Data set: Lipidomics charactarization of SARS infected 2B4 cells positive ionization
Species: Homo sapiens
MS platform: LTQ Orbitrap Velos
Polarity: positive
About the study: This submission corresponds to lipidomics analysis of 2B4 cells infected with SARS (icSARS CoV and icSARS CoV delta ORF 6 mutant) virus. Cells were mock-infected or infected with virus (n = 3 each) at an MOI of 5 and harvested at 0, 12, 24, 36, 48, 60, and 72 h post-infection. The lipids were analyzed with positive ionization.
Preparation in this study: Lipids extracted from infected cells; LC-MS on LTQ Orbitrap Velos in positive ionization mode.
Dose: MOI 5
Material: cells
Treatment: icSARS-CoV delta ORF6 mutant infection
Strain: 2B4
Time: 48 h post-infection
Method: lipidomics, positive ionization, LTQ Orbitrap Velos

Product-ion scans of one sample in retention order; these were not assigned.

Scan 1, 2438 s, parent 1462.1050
DOMINANT (>50%): m/z 716.5698, 746.5698
MAJOR (20-50%): m/z 690.5626, 772.5974
MINOR (5-20%): m/z 704.6385, 730.5763, 760.6000, 786.6201, 899.7090, 929.6677, 1403.0773
TRACE (<5%): m/z 747.2480, 758.5494

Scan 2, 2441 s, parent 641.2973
DOMINANT (>50%): m/z 267.2450, 624.2230
MAJOR (20-50%): m/z 339.9888
MINOR (5-20%): m/z 585.4291
TRACE (<5%): m/z 249.1969

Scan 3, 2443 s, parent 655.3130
DOMINANT (>50%): m/z 281.2136, 638.2112
MINOR (5-20%): m/z 263.1981, 339.9445, 599.4322
TRACE (<5%): m/z 509.4811, 636.6771

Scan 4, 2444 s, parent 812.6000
DOMINANT (>50%): m/z 183.9899
MAJOR (20-50%): m/z 184.9872, 627.5443
MINOR (5-20%): m/z 185.9880, 671.5292, 753.4784
TRACE (<5%): m/z 769.4798

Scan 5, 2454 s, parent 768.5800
DOMINANT (>50%): m/z 184.0155
MAJOR (20-50%): m/z 184.9921, 627.5506, 709.4979
MINOR (5-20%): m/z 186.0417, 527.3654, 585.5193, 626.6034
TRACE (<5%): m/z 526.3502, 528.3485, 625.5601

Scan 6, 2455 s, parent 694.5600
DOMINANT (>50%): m/z 184.0718
MAJOR (20-50%): m/z 185.0753
MINOR (5-20%): m/z 186.0761

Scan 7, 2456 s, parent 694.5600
DOMINANT (>50%): m/z 184.0168
MAJOR (20-50%): m/z 185.0009
MINOR (5-20%): m/z 185.9930, 638.4367
TRACE (<5%): m/z 637.5101

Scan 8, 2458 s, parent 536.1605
DOMINANT (>50%): m/z 281.0490, 299.0594
MAJOR (20-50%): m/z 149.0436, 344.9734, 415.0330
MINOR (5-20%): m/z 167.0541, 221.0825, 223.0619, 239.0927, 341.0150, 359.0257
TRACE (<5%): m/z 225.0412, 264.2668, 326.9632

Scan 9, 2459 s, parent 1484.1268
DOMINANT (>50%): m/z 692.5526, 792.6185
MAJOR (20-50%): m/z 718.6046, 766.5986
MINOR (5-20%): m/z 706.5884, 716.6558, 717.6052, 767.6223, 768.6127, 793.6617, 806.6228, 975.7101, 1425.1129
TRACE (<5%): m/z 794.5931

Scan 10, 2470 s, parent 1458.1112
DOMINANT (>50%): m/z 692.5643, 766.5859
MINOR (5-20%): m/z 706.5763, 780.5933, 949.7236
TRACE (<5%): m/z 691.6832, 767.5656, 768.5894, 875.7184, 1399.1879

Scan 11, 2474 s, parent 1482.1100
DOMINANT (>50%): m/z 716.5887, 766.6094
MINOR (5-20%): m/z 690.6171, 692.6409, 730.6311, 780.6161, 790.6973, 792.5892, 949.7628, 1423.0858
TRACE (<5%): m/z 806.6497, 899.7092

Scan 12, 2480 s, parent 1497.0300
DOMINANT (>50%): m/z 705.6925, 792.7120, 793.6625, 975.8136
MAJOR (20-50%): m/z 704.6810, 730.6382, 731.6217, 781.6690, 791.9301
MINOR (5-20%): m/z 692.8534, 717.6321, 766.7355, 780.7117, 976.8959
